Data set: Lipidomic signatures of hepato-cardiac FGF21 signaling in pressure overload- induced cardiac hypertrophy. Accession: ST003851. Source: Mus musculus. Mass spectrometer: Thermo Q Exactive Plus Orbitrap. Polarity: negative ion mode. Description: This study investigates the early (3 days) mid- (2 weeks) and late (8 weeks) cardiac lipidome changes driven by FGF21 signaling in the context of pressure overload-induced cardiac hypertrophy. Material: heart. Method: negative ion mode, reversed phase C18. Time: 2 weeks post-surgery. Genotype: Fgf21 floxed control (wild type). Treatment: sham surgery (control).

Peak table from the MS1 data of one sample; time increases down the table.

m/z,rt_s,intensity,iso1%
597.4856,430,9.1e4,-
473.0257,430,7.9e4,-
567.0286,430,7.3e4,-
461.0067,430,6.6e4,-
864.5772,430,3.9e5,-
886.4556,430,2.7e5,58
363.0293,430,8.9e4,-
379.0042,430,6.6e4,-
856.5120,431,1.7e5,-
194.9233,431,1.0e5,-
332.9995,431,9.3e4,-
449.0072,431,7.9e4,-
527.0349,431,7.7e4,-
920.5644,431,7.1e4,-
733.0525,431,6.8e4,-
228.9919,431,6.6e4,-
744.5643,432,3.2e5,52
633.0370,432,9.1e4,-
1489.0920,432,8.8e4,-
1493.1055,432,8.2e4,-
934.4169,432,7.8e4,-
411.0103,432,7.1e4,-
619.0416,432,6.7e4,-
603.0480,432,6.5e4,-
936.4556,432,2.3e5,-
760.5144,432,1.5e5,-
595.0230,432,8.9e4,-
643.0404,432,8.9e4,-
230.9878,432,7.8e4,-
793.5565,432,7.8e4,-
503.0165,432,7.2e4,-
505.0124,432,6.5e4,-
317.0069,433,9.6e4,-
601.0520,433,7.9e4,-
819.5377,434,2.7e5,-
349.0135,434,1.1e5,-
743.5297,434,1.1e5,-
857.5149,434,1.1e5,-
423.0083,434,1.0e5,-
621.0384,434,6.9e4,-
537.0181,434,1.2e5,-
212.9971,434,1.0e5,-
655.0607,434,1.0e5,-
451.0392,434,9.5e4,-
515.0152,434,9.3e4,-
171.0063,434,8.8e4,-
202.9964,434,7.4e4,-
539.0164,434,6.7e4,-
431.0160,435,1.3e5,-
383.0156,435,1.0e5,-
641.0450,435,7.0e4,-
299.0162,436,7.8e4,-
417.0007,436,7.7e4,-
174.9978,436,6.9e4,-
679.0588,436,6.6e4,-
647.0530,436,6.5e4,-
245.0039,436,6.5e4,-
331.0218,437,1.1e5,-
353.0248,437,1.1e5,-
983.4965,437,1.0e5,-
775.5499,437,9.1e4,-
573.0375,437,9.0e4,-
615.0459,437,7.3e4,-
681.0378,437,7.2e4,-
152.9955,437,1.3e5,-
267.0098,437,1.1e5,-
198.9409,437,9.1e4,-
335.0143,437,7.8e4,-
495.0455,437,7.6e4,-
182.9861,437,7.4e4,-
623.0339,437,7.0e4,-
575.0527,437,6.7e4,-
631.0415,437,6.7e4,-
868.5357,438,1.4e5,-
793.5371,438,1.4e5,-
832.5509,438,1.1e5,75
949.5458,438,9.8e4,-
579.0281,438,9.4e4,-
385.0315,438,8.9e4,-
164.9956,438,8.4e4,-
587.0354,438,7.7e4,-
599.0353,438,7.6e4,-
838.5779,438,1.6e5,-
323.0139,438,1.2e5,-
433.0120,438,1.0e5,-
187.1060,438,8.5e4,-
367.0203,438,7.6e4,-
417.0173,438,7.4e4,-
440.9998,438,7.3e4,-
319.0026,439,1.1e5,-
625.0501,439,9.6e4,-
821.5544,439,9.5e4,-
491.0341,439,7.8e4,-
313.0122,439,7.0e4,-
217.0087,439,6.8e4,-
982.4966,439,6.7e4,-
249.0155,439,6.5e4,-
743.5451,440,3.6e5,24
916.5389,440,2.8e5,65
950.4919,440,2.1e5,-
437.0235,440,1.0e5,-
202.9929,440,9.8e4,-
487.0210,440,9.4e4,-
543.0466,440,9.1e4,-
756.5196,440,8.5e4,-
507.0284,440,8.4e4,-
156.8936,440,8.0e4,-
418.9966,440,8.0e4,-
639.0290,440,7.9e4,-
332.9988,440,7.7e4,-
559.0216,440,7.4e4,-
160.9785,440,6.9e4,-
221.0036,440,6.7e4,-
269.0056,440,6.6e4,-
803.3072,440,6.5e4,-
162.9976,440,1.0e5,-
743.5200,440,1.0e5,-
483.0455,440,9.4e4,-
539.0348,440,8.8e4,-
647.0529,440,8.3e4,-
245.0038,440,7.6e4,-
239.0143,440,7.5e4,-
358.9959,440,6.5e4,-
531.0101,440,6.4e4,-
951.4907,441,3.3e5,72
156.9798,441,2.7e5,-
469.0299,441,1.2e5,-
371.0155,441,1.2e5,-
820.5520,441,1.1e5,-
415.0024,441,8.9e4,-
320.9982,441,8.5e4,-
369.0366,441,8.4e4,-
411.0462,441,8.4e4,-
509.0440,441,8.2e4,-
461.0436,441,7.0e4,-
870.5473,442,1.5e5,-
212.9971,442,9.6e4,-
365.0249,442,8.8e4,-
205.0086,442,8.6e4,-
315.0078,442,8.3e4,-
204.9886,442,7.4e4,-
509.0244,442,7.4e4,-
348.9934,442,6.7e4,-
178.9947,443,8.2e4,-
429.0371,443,7.8e4,-
477.0183,443,7.5e4,-
340.8600,443,7.1e4,-
581.0439,443,6.5e4,-
220.8867,444,1.2e5,-
766.5395,444,9.5e4,-
287.0127,444,6.4e4,-
611.0344,444,9.8e4,-
173.9250,444,9.3e4,-
222.8839,444,8.6e4,-
427.0212,444,7.8e4,-
435.0081,444,7.5e4,-
613.0308,444,7.3e4,-
567.0287,444,7.1e4,-
557.0255,444,6.9e4,-
493.0311,444,6.9e4,-
347.0142,444,6.7e4,-
580.4952,445,1.2e5,-
696.4982,445,1.2e5,47
183.0064,445,8.1e4,-
597.0188,445,7.1e4,-
629.0617,445,7.1e4,-
577.0321,445,6.8e4,-
581.0246,445,6.7e4,-
206.9719,446,6.5e4,-
708.4983,446,1.8e5,57
257.0052,446,8.0e4,-
195.0064,446,7.4e4,-
535.0222,446,7.3e4,-
264.9910,446,7.2e4,-
505.0120,446,6.6e4,-
355.0203,447,1.7e5,-
214.9931,447,1.1e5,-
419.0330,447,1.1e5,-
601.0309,447,8.3e4,-
307.0023,447,8.0e4,-
271.0012,447,7.8e4,-
152.9957,448,1.3e5,-
187.9772,448,9.1e4,-
391.0026,448,8.1e4,-
547.0584,448,7.4e4,-
201.9400,448,7.1e4,-
273.0169,448,1.3e5,-
471.0093,448,8.1e4,-
533.0426,448,8.0e4,-
449.0238,448,7.5e4,-
185.0021,448,7.2e4,-
297.1628,448,6.8e4,-
401.0425,448,6.7e4,-
445.0122,449,6.5e4,-
223.0193,450,7.0e4,-
173.0020,450,6.5e4,-
977.5070,450,2.2e5,64
768.5556,450,1.5e5,60
367.0204,450,8.2e4,-
483.0089,450,7.3e4,-
